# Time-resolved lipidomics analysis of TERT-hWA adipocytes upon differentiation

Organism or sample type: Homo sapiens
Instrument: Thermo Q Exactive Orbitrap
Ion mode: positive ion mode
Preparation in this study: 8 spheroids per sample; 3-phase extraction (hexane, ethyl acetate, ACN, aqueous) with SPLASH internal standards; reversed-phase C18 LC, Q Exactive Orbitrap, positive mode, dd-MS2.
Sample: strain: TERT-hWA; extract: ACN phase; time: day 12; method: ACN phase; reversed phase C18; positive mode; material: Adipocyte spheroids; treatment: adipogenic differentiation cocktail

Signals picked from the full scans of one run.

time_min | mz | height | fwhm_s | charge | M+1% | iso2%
20.66 | 567.8926 | 7.8e4 | 725 | - | - | -
20.66 | 830.8084 | 5.2e4 | 658 | - | - | -
20.66 | 409.2720 | 5.0e4 | 109 | - | - | -
20.66 | 538.1640 | 4.9e4 | 96 | - | - | -
20.71 | 439.8723 | 4.9e4 | 56 | - | - | -
20.71 | 803.5442 | 4.8e4 | 27 | - | - | -
20.75 | 895.7166 | 7.9e4 | 13 | 1 | 69 | -
20.75 | 274.1714 | 6.1e4 | 761 | - | - | -
20.75 | 322.2955 | 5.0e4 | 74 | - | - | -
20.79 | 822.7542 | 1.0e5 | 21 | - | - | -
20.79 | 827.7099 | 7.5e4 | 24 | - | - | -
20.79 | 328.2483 | 5.0e4 | 77 | - | - | -
20.79 | 300.2537 | 4.9e4 | 122 | - | - | -
20.79 | 697.8501 | 4.9e4 | 48 | - | - | -
20.79 | 283.1755 | 4.5e4 | 125 | - | - | -
20.79 | 286.2743 | 4.3e4 | 21 | - | - | -
20.84 | 735.5397 | 1.1e5 | 16 | 1 | 68 | -
20.88 | 694.8331 | 9.7e4 | 906 | - | - | -
20.88 | 321.2056 | 4.9e4 | 98 | - | - | -
20.88 | 375.2143 | 4.6e4 | 29 | - | - | -
20.88 | 289.1414 | 4.5e4 | 42 | - | - | -
20.88 | 833.2429 | 4.1e4 | 74 | - | - | -
20.93 | 761.8240 | 4.2e4 | 42 | - | - | -
20.97 | 762.8207 | 7.8e4 | 885 | - | - | -
20.97 | 752.7913 | 7.2e4 | 887 | - | - | -
20.97 | 801.6951 | 6.8e4 | 13 | - | - | -
20.97 | 310.9132 | 6.5e4 | 901 | - | - | -
20.97 | 402.8248 | 5.5e4 | 266 | - | - | -
20.97 | 301.1632 | 4.8e4 | 112 | - | - | -
20.97 | 334.2227 | 4.7e4 | 98 | - | - | -
21.02 | 796.7398 | 8.4e4 | 16 | - | - | -
21.02 | 514.8763 | 6.6e4 | 723 | - | - | -
21.02 | 462.1468 | 5.4e4 | 16 | - | - | -
21.02 | 321.2403 | 5.2e4 | 37 | - | - | -
21.02 | 585.4772 | 5.2e4 | 19 | - | - | -
21.02 | 353.1939 | 4.9e4 | 53 | - | - | -
21.02 | 318.2277 | 4.5e4 | 27 | - | - | -
21.06 | 556.9440 | 5.7e4 | 35 | - | - | -
21.06 | 456.2303 | 5.3e4 | 93 | - | - | -
21.06 | 291.1934 | 4.8e4 | 48 | - | - | -
21.06 | 377.2688 | 4.7e4 | 21 | - | - | -
21.06 | 431.2381 | 4.4e4 | 61 | - | - | -
21.10 | 626.8453 | 1.2e5 | 914 | - | - | -
21.10 | 536.8033 | 5.0e4 | 42 | - | - | -
21.15 | 672.7777 | 4.0e4 | 42 | - | - | -
21.19 | 252.2173 | 4.7e4 | 109 | - | - | -
21.19 | 590.3971 | 4.6e4 | 24 | - | - | -
21.19 | 613.1843 | 4.4e4 | 19 | - | - | -
21.24 | 400.9035 | 5.0e4 | 16 | - | - | -
21.28 | 368.4255 | 4.7e4 | 35 | - | - | -
21.28 | 625.8497 | 4.7e4 | 69 | - | - | -
21.28 | 468.8906 | 4.4e4 | 53 | - | - | -
21.33 | 295.1899 | 4.8e4 | 45 | - | - | -
21.33 | 954.7560 | 4.4e4 | 27 | - | - | -
21.33 | 601.4721 | 4.3e4 | 29 | - | - | -
21.37 | 306.2426 | 6.3e4 | 1028 | - | - | -
21.37 | 1032.7736 | 5.2e4 | 407 | - | - | -
21.37 | 750.5592 | 4.7e4 | 16 | - | - | -
21.41 | 886.7689 | 7.0e4 | 698 | - | - | -
21.41 | 304.2123 | 6.1e4 | 48 | - | - | -
21.41 | 463.1316 | 5.0e4 | 48 | - | - | -
21.41 | 432.9190 | 4.7e4 | 21 | - | - | -
21.41 | 381.3413 | 4.4e4 | 24 | - | - | -
21.41 | 380.2284 | 4.4e4 | 19 | - | - | -
21.46 | 375.2145 | 4.9e4 | 11 | - | - | -
21.46 | 385.2926 | 4.7e4 | 58 | - | - | -
21.46 | 289.1775 | 4.6e4 | 13 | - | - | -
21.46 | 638.6567 | 4.4e4 | 37 | - | - | -
21.50 | 896.7984 | 1.2e5 | 831 | - | - | -
21.50 | 923.7472 | 7.4e4 | 13 | - | - | -
21.50 | 810.7536 | 7.2e4 | 58 | - | - | -
21.50 | 368.2924 | 5.2e4 | 93 | - | - | -
21.50 | 585.4772 | 5.0e4 | 56 | - | - | -
21.50 | 374.3269 | 4.4e4 | 42 | - | - | -
21.55 | 265.1049 | 5.6e4 | 143 | - | - | -
21.55 | 327.3819 | 5.5e4 | 48 | - | - | -
21.55 | 538.1640 | 4.5e4 | 37 | - | - | -
21.55 | 384.3475 | 4.4e4 | 19 | - | - | -
21.55 | 538.1456 | 4.2e4 | 32 | - | - | -
21.59 | 818.7818 | 8.0e4 | 906 | - | - | -
21.64 | 828.8107 | 1.5e5 | 866 | - | - | -
21.64 | 897.7314 | 8.4e4 | 16 | - | - | -
21.64 | 538.8003 | 5.4e4 | 159 | - | - | -
21.64 | 492.4418 | 5.0e4 | 58 | - | - | -
21.68 | 606.7877 | 5.0e4 | 40 | - | - | -
21.72 | 845.8006 | 5.7e4 | 122 | - | - | -
21.72 | 555.1771 | 4.9e4 | 90 | - | - | -
21.72 | 448.3507 | 4.9e4 | 69 | - | - | -
21.72 | 489.8767 | 4.9e4 | 58 | - | - | -
21.72 | 369.2973 | 4.6e4 | 35 | - | - | -
21.77 | 378.3217 | 4.4e4 | 27 | - | - | -
21.81 | 850.7862 | 1.4e5 | 21 | 1 | 64 | -
21.81 | 855.8288 | 4.3e4 | 13 | - | - | -
21.81 | 391.2583 | 3.9e4 | 19 | - | - | -
21.86 | 855.7420 | 1.5e5 | 19 | 1 | 57 | -
21.86 | 306.9436 | 4.6e4 | 45 | - | - | -
21.90 | 833.2422 | 5.2e4 | 11 | - | - | -
21.95 | 732.5528 | 4.9e4 | 45 | - | - | -
21.99 | 803.5440 | 5.0e4 | 61 | - | - | -
21.99 | 257.1747 | 4.8e4 | 48 | - | - | -
21.99 | 315.1497 | 4.4e4 | 16 | - | - | -
22.03 | 305.2522 | 6.6e4 | 391 | - | - | -
22.03 | 322.2227 | 5.1e4 | 154 | - | - | -
22.03 | 379.2529 | 4.3e4 | 16 | - | - | -
22.03 | 413.3228 | 4.3e4 | 32 | - | - | -
22.03 | 263.1628 | 4.2e4 | 34 | - | - | -
22.03 | 398.8880 | 4.0e4 | 21 | - | - | -
22.08 | 283.1754 | 5.7e4 | 127 | - | - | -
22.08 | 421.8890 | 4.9e4 | 48 | - | - | -
22.08 | 615.5807 | 4.1e4 | 56 | - | - | -
22.12 | 824.7687 | 6.6e4 | 13 | - | - | -
22.12 | 829.7272 | 6.2e4 | 11 | - | - | -
22.17 | 252.0506 | 4.1e4 | 29 | - | - | -
22.21 | 651.8674 | 1.1e5 | 868 | - | - | -
22.21 | 261.1312 | 6.2e4 | 667 | - | - | -
22.21 | 257.2114 | 4.7e4 | 19 | - | - | -
22.21 | 289.1414 | 4.5e4 | 42 | - | - | -
22.25 | 305.2453 | 7.3e4 | 758 | - | - | -
22.25 | 384.3474 | 4.2e4 | 27 | - | - | -
22.30 | 286.2380 | 8.3e4 | 1232 | - | - | -
22.30 | 258.2068 | 5.4e4 | 551 | - | - | -
22.34 | 563.3705 | 4.8e4 | 77 | - | - | -
22.34 | 349.2369 | 4.8e4 | 79 | - | - | -
22.34 | 341.0937 | 4.2e4 | 45 | - | - | -
22.39 | 709.8260 | 7.2e4 | 903 | - | - | -
22.39 | 328.2484 | 5.6e4 | 69 | - | - | -
22.39 | 351.1782 | 5.2e4 | 317 | - | - | -
22.39 | 253.1049 | 5.2e4 | 82 | - | - | -
22.39 | 377.2689 | 4.8e4 | 45 | - | - | -
22.43 | 363.9302 | 1.1e5 | 901 | - | - | -
22.43 | 820.7787 | 5.2e4 | 80 | - | - | -
22.43 | 556.9440 | 5.0e4 | 87 | - | - | -
22.43 | 534.8635 | 4.3e4 | 24 | - | - | -
22.48 | 279.1802 | 5.4e4 | 207 | - | - | -
22.48 | 709.5162 | 4.6e4 | 34 | - | - | -
22.48 | 604.7905 | 4.4e4 | 53 | - | - | -
22.48 | 659.5138 | 3.8e4 | 21 | - | - | -
22.52 | 291.1936 | 4.6e4 | 80 | - | - | -
22.52 | 322.2956 | 4.4e4 | 40 | - | - | -
22.52 | 803.5441 | 4.2e4 | 29 | - | - | -
22.56 | 285.1690 | 5.7e4 | 175 | - | - | -
22.56 | 385.2926 | 4.9e4 | 53 | - | - | -
22.56 | 845.8010 | 4.6e4 | 24 | - | - | -
22.61 | 672.5263 | 5.7e4 | 88 | - | - | -
22.65 | 448.3508 | 5.5e4 | 29 | - | - | -
22.74 | 558.8577 | 1.4e5 | 914 | - | - | -
22.74 | 431.9179 | 1.1e5 | 957 | - | - | -
22.74 | 616.8165 | 9.7e4 | 909 | - | - | -
22.74 | 344.1857 | 5.9e4 | 66 | - | - | -
22.74 | 402.3582 | 5.5e4 | 159 | - | - | -
22.74 | 291.1568 | 4.9e4 | 24 | - | - | -
22.74 | 392.2287 | 4.7e4 | 29 | - | - | -
22.74 | 350.2177 | 4.6e4 | 37 | - | - | -
22.74 | 391.2582 | 4.5e4 | 56 | - | - | -
22.74 | 339.1782 | 4.5e4 | 19 | - | - | -
22.83 | 267.2320 | 5.6e4 | 53 | - | - | -
22.83 | 468.8905 | 3.8e4 | 21 | - | - | -
22.87 | 909.7893 | 7.6e4 | 40 | - | - | -
22.87 | 322.2229 | 5.1e4 | 90 | - | - | -
22.87 | 368.8832 | 4.9e4 | 21 | - | - | -
22.87 | 400.9029 | 4.7e4 | 85 | - | - | -
22.92 | 682.8070 | 1.3e5 | 914 | - | - | -
22.92 | 904.8333 | 7.3e4 | 40 | 1 | 69 | -
22.96 | 309.2838 | 5.4e4 | 85 | - | - | -
23.01 | 381.3412 | 5.7e4 | 87 | - | - | -
23.01 | 289.1775 | 5.4e4 | 122 | - | - | -
23.01 | 262.0506 | 5.2e4 | 40 | - | - | -
23.01 | 601.4720 | 5.0e4 | 58 | - | - | -
23.01 | 378.3216 | 4.6e4 | 37 | - | - | -
23.05 | 555.1771 | 5.2e4 | 69 | - | - | -
23.05 | 845.8000 | 4.5e4 | 19 | - | - | -
23.05 | 291.1570 | 4.5e4 | 21 | - | - | -
23.09 | 548.8291 | 1.2e5 | 927 | - | - | -
23.09 | 304.2123 | 6.8e4 | 141 | - | - | -
23.09 | 326.2543 | 4.8e4 | 72 | - | - | -
23.14 | 400.2973 | 6.6e4 | 69 | - | - | -
23.14 | 462.1471 | 6.2e4 | 50 | - | - | -
23.14 | 310.2005 | 5.9e4 | 236 | - | - | -
23.14 | 322.2955 | 5.1e4 | 32 | - | - | -
23.14 | 273.1390 | 4.5e4 | 29 | - | - | -
23.18 | 355.1733 | 5.1e4 | 45 | - | - | -
23.23 | 628.1939 | 6.2e4 | 117 | - | - | -
23.23 | 330.2640 | 5.0e4 | 90 | - | - | -
23.23 | 463.1314 | 4.8e4 | 21 | - | - | -
23.27 | 538.1456 | 5.0e4 | 24 | - | - | -
23.27 | 638.6572 | 4.7e4 | 37 | - | - | -
23.31 | 641.8385 | 9.0e4 | 914 | - | - | -
23.31 | 308.9405 | 6.3e4 | 162 | - | - | -
23.31 | 327.3819 | 5.7e4 | 138 | - | - | -
23.31 | 427.2461 | 5.6e4 | 80 | - | - | -
23.31 | 295.9427 | 5.0e4 | 138 | - | - | -
23.31 | 348.2021 | 4.4e4 | 58 | - | - | -
23.36 | 346.0320 | 5.0e4 | 101 | - | - | -
23.36 | 301.1632 | 5.0e4 | 40 | - | - | -
23.36 | 504.3609 | 4.1e4 | 24 | - | - | -
23.40 | 286.2743 | 4.6e4 | 34 | - | - | -
23.45 | 803.5441 | 5.2e4 | 19 | - | - | -
23.45 | 384.3474 | 4.4e4 | 74 | - | - | -
23.49 | 613.1840 | 5.2e4 | 88 | - | - | -
23.49 | 514.8759 | 4.9e4 | 24 | - | - | -
23.49 | 328.2484 | 4.8e4 | 93 | - | - | -
23.49 | 833.2425 | 4.7e4 | 88 | - | - | -
23.49 | 268.1546 | 4.3e4 | 27 | - | - | -
23.54 | 456.2303 | 5.7e4 | 175 | - | - | -
23.54 | 267.2320 | 5.3e4 | 21 | - | - | -
23.54 | 478.9276 | 4.8e4 | 61 | - | - | -
23.54 | 307.3040 | 4.8e4 | 29 | - | - | -
23.58 | 257.2115 | 5.0e4 | 21 | - | - | -
23.62 | 602.8506 | 4.6e4 | 29 | - | - | -
23.62 | 257.1747 | 4.5e4 | 58 | - | - | -
23.62 | 276.2618 | 4.5e4 | 32 | - | - | -
23.71 | 470.8125 | 6.6e4 | 109 | - | - | -
23.71 | 429.3194 | 6.1e4 | 503 | - | - | -
23.71 | 563.8223 | 5.4e4 | 106 | - | - | -
23.71 | 381.3413 | 5.2e4 | 69 | - | - | -
23.71 | 262.9129 | 4.5e4 | 19 | - | - | -
23.71 | 507.8597 | 4.1e4 | 34 | - | - | -
23.76 | 462.1470 | 4.9e4 | 35 | - | - | -
23.80 | 513.3717 | 7.8e4 | 943 | - | - | -
23.80 | 408.3325 | 5.5e4 | 21 | - | - | -
23.80 | 538.1640 | 4.8e4 | 88 | - | - | -
23.80 | 638.6565 | 4.5e4 | 24 | - | - | -
23.84 | 332.9158 | 5.1e4 | 74 | - | - | -
23.84 | 300.1137 | 5.0e4 | 58 | - | - | -
23.84 | 344.1859 | 4.8e4 | 21 | - | - | -
23.84 | 391.2582 | 4.3e4 | 45 | - | - | -
23.84 | 267.2687 | 4.2e4 | 21 | - | - | -
23.89 | 269.0745 | 6.8e4 | 1286 | - | - | -
23.89 | 276.1447 | 5.4e4 | 101 | - | - | -
23.89 | 353.2301 | 4.9e4 | 24 | - | - | -
23.93 | 348.2021 | 5.6e4 | 27 | - | - | -
23.93 | 672.5264 | 5.2e4 | 45 | - | - | -
23.93 | 560.4233 | 4.8e4 | 16 | - | - | -
23.98 | 316.2122 | 6.0e4 | 869 | - | - | -
23.98 | 665.4612 | 5.4e4 | 74 | - | - | -
23.98 | 352.2338 | 5.3e4 | 135 | - | - | -
23.98 | 334.2228 | 4.4e4 | 32 | - | - | -
23.98 | 369.2978 | 4.1e4 | 11 | - | - | -
24.02 | 300.2537 | 5.7e4 | 133 | - | - | -
24.02 | 305.1722 | 5.1e4 | 186 | - | - | -
24.02 | 349.2371 | 5.0e4 | 29 | - | - | -
24.02 | 258.2068 | 4.9e4 | 19 | - | - | -
24.02 | 594.6024 | 4.2e4 | 16 | - | - | -
24.07 | 604.7906 | 5.0e4 | 103 | - | - | -
24.07 | 409.2719 | 4.7e4 | 27 | - | - | -
24.07 | 407.2795 | 4.3e4 | 27 | - | - | -
24.11 | 377.2690 | 5.5e4 | 130 | - | - | -
24.11 | 628.1942 | 5.4e4 | 16 | - | - | -
24.11 | 339.1783 | 5.3e4 | 72 | - | - | -
24.11 | 297.2792 | 4.9e4 | 88 | - | - | -
24.15 | 385.2354 | 9.9e4 | 973 | - | - | -
24.15 | 803.5437 | 4.8e4 | 21 | - | - | -
24.15 | 286.2744 | 4.1e4 | 29 | - | - | -
24.20 | 291.1938 | 5.2e4 | 24 | - | - | -
24.20 | 385.2926 | 4.8e4 | 50 | - | - | -
24.20 | 359.8593 | 4.6e4 | 27 | - | - | -
24.20 | 341.2669 | 4.4e4 | 24 | - | - | -
24.29 | 820.7778 | 5.4e4 | 42 | - | - | -
24.29 | 258.2068 | 4.9e4 | 26 | - | - | -
24.29 | 427.2461 | 4.6e4 | 29 | - | - | -
24.38 | 448.3509 | 5.8e4 | 104 | - | - | -
24.42 | 489.8766 | 5.5e4 | 21 | - | - | -
24.42 | 322.2230 | 4.5e4 | 16 | - | - | -
24.46 | 367.2101 | 5.2e4 | 37 | - | - | -
24.46 | 257.2115 | 4.5e4 | 21 | - | - | -
24.51 | 886.7677 | 5.3e4 | 45 | - | - | -
24.51 | 613.1836 | 5.3e4 | 16 | - | - | -
24.51 | 296.2072 | 4.5e4 | 24 | - | - | -
24.55 | 583.8799 | 1.4e5 | 906 | - | - | -
24.55 | 380.2284 | 5.0e4 | 77 | - | - | -
24.55 | 538.1458 | 4.4e4 | 21 | - | - | -
24.60 | 359.8591 | 4.5e4 | 26 | - | - | -
24.64 | 421.8889 | 5.5e4 | 69 | - | - | -
24.64 | 369.2977 | 4.5e4 | 48 | - | - | -
24.68 | 567.8928 | 6.3e4 | 74 | - | - | -
24.68 | 289.1776 | 5.6e4 | 53 | - | - | -
24.68 | 456.2303 | 5.4e4 | 27 | - | - | -
24.68 | 635.8801 | 5.2e4 | 64 | - | - | -
24.68 | 344.1857 | 5.0e4 | 69 | - | - | -
24.68 | 974.8149 | 4.8e4 | 53 | - | - | -
24.68 | 322.2956 | 4.5e4 | 61 | - | - | -
24.73 | 268.2122 | 1.1e5 | 1013 | - | - | -
24.73 | 429.3193 | 6.6e4 | 56 | - | - | -
24.73 | 787.8417 | 6.2e4 | 72 | - | - | -
24.73 | 291.1568 | 5.6e4 | 58 | - | - | -
24.73 | 400.2975 | 5.5e4 | 82 | - | - | -
24.73 | 330.2641 | 4.9e4 | 19 | - | - | -
24.77 | 684.8041 | 9.2e4 | 868 | - | - | -
24.77 | 514.8762 | 5.0e4 | 45 | - | - | -
24.82 | 272.2587 | 5.7e4 | 117 | - | - | -
24.86 | 402.3582 | 6.3e4 | 98 | - | - | -
24.86 | 302.1591 | 4.5e4 | 16 | - | - | -
24.91 | 300.1810 | 5.7e4 | 125 | - | - | -
24.91 | 833.2419 | 4.1e4 | 13 | - | - | -
24.95 | 355.1733 | 5.4e4 | 117 | - | - | -
24.95 | 252.2173 | 5.3e4 | 11 | - | - | -
24.95 | 352.2338 | 5.0e4 | 24 | - | - | -
24.99 | 563.3708 | 5.1e4 | 125 | - | - | -
25.04 | 310.2006 | 6.4e4 | 72 | - | - | -
25.04 | 327.3819 | 5.3e4 | 143 | - | - | -
25.04 | 332.9158 | 4.5e4 | 19 | - | - | -
25.08 | 555.1772 | 5.3e4 | 88 | - | - | -
25.08 | 280.1756 | 4.7e4 | 27 | - | - | -
25.13 | 556.9441 | 5.8e4 | 136 | - | - | -
25.17 | 538.8005 | 5.8e4 | 101 | - | - | -
25.17 | 628.1939 | 5.3e4 | 56 | - | - | -
25.22 | 406.2805 | 5.1e4 | 16 | - | - | -
25.26 | 307.1520 | 5.6e4 | 27 | - | - | -
25.26 | 441.2106 | 5.6e4 | 231 | - | - | -
25.26 | 385.2927 | 5.2e4 | 21 | - | - | -
25.26 | 601.4722 | 5.1e4 | 51 | - | - | -
25.26 | 560.4236 | 5.0e4 | 27 | - | - | -
25.31 | 777.8133 | 6.7e4 | 794 | - | - | -
25.35 | 329.2304 | 5.5e4 | 29 | - | - | -
25.35 | 606.7879 | 4.6e4 | 21 | - | - | -
25.35 | 362.2269 | 4.3e4 | 16 | - | - | -
25.44 | 346.0320 | 5.0e4 | 59 | - | - | -
25.44 | 374.3269 | 4.9e4 | 11 | - | - | -
25.44 | 365.1936 | 4.5e4 | 27 | - | - | -
25.48 | 571.4362 | 5.5e4 | 32 | - | - | -
25.48 | 456.2303 | 5.3e4 | 29 | - | - | -
25.53 | 279.1938 | 5.1e4 | 53 | - | - | -
25.53 | 638.6571 | 5.0e4 | 35 | - | - | -
25.53 | 460.3064 | 4.5e4 | 16 | - | - | -
25.57 | 286.2742 | 4.8e4 | 21 | - | - | -
25.57 | 387.1360 | 4.7e4 | 21 | - | - | -
25.62 | 323.1823 | 5.1e4 | 43 | - | - | -
25.62 | 555.4663 | 5.0e4 | 45 | - | - | -
25.66 | 316.2122 | 5.4e4 | 56 | - | - | -
25.71 | 628.1941 | 5.4e4 | 32 | - | - | -
25.71 | 258.2068 | 5.2e4 | 61 | - | - | -
25.71 | 273.1390 | 5.1e4 | 64 | - | - | -
25.75 | 488.9563 | 7.7e4 | 579 | - | - | -
25.75 | 300.1137 | 5.6e4 | 104 | - | - | -
25.75 | 330.2640 | 5.5e4 | 35 | - | - | -
25.75 | 359.8593 | 5.2e4 | 32 | - | - | -
25.75 | 336.2383 | 4.7e4 | 48 | - | - | -
25.79 | 328.2484 | 6.1e4 | 135 | - | - | -
25.79 | 538.8005 | 5.7e4 | 32 | - | - | -
25.79 | 334.3317 | 4.8e4 | 106 | - | - | -
25.84 | 429.2616 | 1.4e5 | 874 | - | - | -
25.84 | 374.3270 | 5.0e4 | 13 | - | - | -
25.84 | 964.7861 | 4.6e4 | 19 | - | - | -
25.88 | 378.3216 | 6.4e4 | 48 | - | - | -
25.88 | 339.1782 | 5.6e4 | 51 | - | - | -
25.88 | 297.2791 | 5.5e4 | 48 | - | - | -
25.93 | 310.2005 | 7.1e4 | 50 | - | - | -
25.97 | 381.3412 | 5.8e4 | 82 | - | - | -
25.97 | 463.1317 | 5.5e4 | 138 | - | - | -
25.97 | 357.2038 | 5.5e4 | 75 | - | - | -
25.97 | 334.2952 | 5.5e4 | 37 | - | - | -
25.97 | 353.1940 | 5.2e4 | 197 | - | - | -
25.97 | 568.3254 | 4.8e4 | 27 | - | - | -
25.97 | 427.2461 | 4.6e4 | 61 | - | - | -
26.02 | 344.1859 | 5.0e4 | 37 | - | - | -
26.02 | 399.1786 | 5.0e4 | 37 | - | - | -
26.02 | 563.8223 | 4.8e4 | 19 | - | - | -
26.02 | 362.2274 | 4.7e4 | 50 | - | - | -
26.06 | 787.8414 | 4.2e4 | 16 | - | - | -
26.10 | 680.8671 | 7.6e4 | 191 | - | - | -
26.10 | 585.4769 | 5.7e4 | 77 | - | - | -
26.10 | 289.1776 | 5.6e4 | 127 | - | - | -
26.10 | 688.5215 | 4.8e4 | 45 | - | - | -
26.10 | 305.1723 | 4.8e4 | 101 | - | - | -
26.15 | 455.3140 | 7.6e4 | 774 | - | - | -
26.15 | 477.3333 | 5.2e4 | 21 | - | - | -
26.15 | 325.2212 | 5.2e4 | 34 | - | - | -
26.15 | 365.1937 | 5.1e4 | 35 | - | - | -
26.15 | 292.1758 | 4.8e4 | 21 | - | - | -
26.15 | 507.8602 | 4.7e4 | 24 | - | - | -
26.19 | 567.8925 | 4.5e4 | 19 | - | - | -
26.24 | 326.2543 | 5.7e4 | 93 | - | - | -
26.24 | 291.1569 | 5.4e4 | 13 | - | - | -
26.24 | 355.1734 | 5.1e4 | 34 | - | - | -
26.28 | 355.2818 | 7.6e4 | 830 | - | - | -
26.28 | 429.3196 | 5.6e4 | 45 | - | - | -
26.28 | 276.2619 | 5.1e4 | 13 | - | - | -
26.28 | 478.9275 | 4.7e4 | 32 | - | - | -
26.28 | 350.2179 | 4.3e4 | 27 | - | - | -
26.32 | 276.1447 | 5.3e4 | 56 | - | - | -
26.32 | 606.7881 | 5.0e4 | 29 | - | - | -
26.32 | 646.4598 | 4.8e4 | 21 | - | - | -
26.32 | 300.1136 | 4.2e4 | 27 | - | - | -
26.37 | 777.8133 | 5.4e4 | 13 | - | - | -
26.37 | 278.1603 | 4.6e4 | 32 | - | - | -
26.37 | 297.2059 | 4.1e4 | 16 | - | - | -
26.41 | 556.9441 | 4.5e4 | 16 | - | - | -
26.46 | 296.2073 | 4.2e4 | 21 | - | - | -
26.59 | 536.8035 | 6.1e4 | 326 | - | - | -
26.59 | 456.2304 | 5.6e4 | 56 | - | - | -
26.63 | 402.8248 | 8.1e4 | 494 | - | - | -
26.63 | 272.2587 | 6.2e4 | 72 | - | - | -
26.68 | 367.2102 | 4.9e4 | 29 | - | - | -
26.72 | 300.2170 | 6.1e4 | 122 | - | - | -
26.77 | 288.2172 | 6.3e4 | 356 | - | - | -
26.77 | 409.9182 | 4.6e4 | 64 | - | - | -
26.81 | 297.2057 | 5.7e4 | 53 | - | - | -
26.81 | 323.1822 | 5.0e4 | 61 | - | - | -
26.81 | 389.1125 | 4.6e4 | 13 | - | - | -
26.85 | 257.1748 | 6.3e4 | 103 | - | - | -
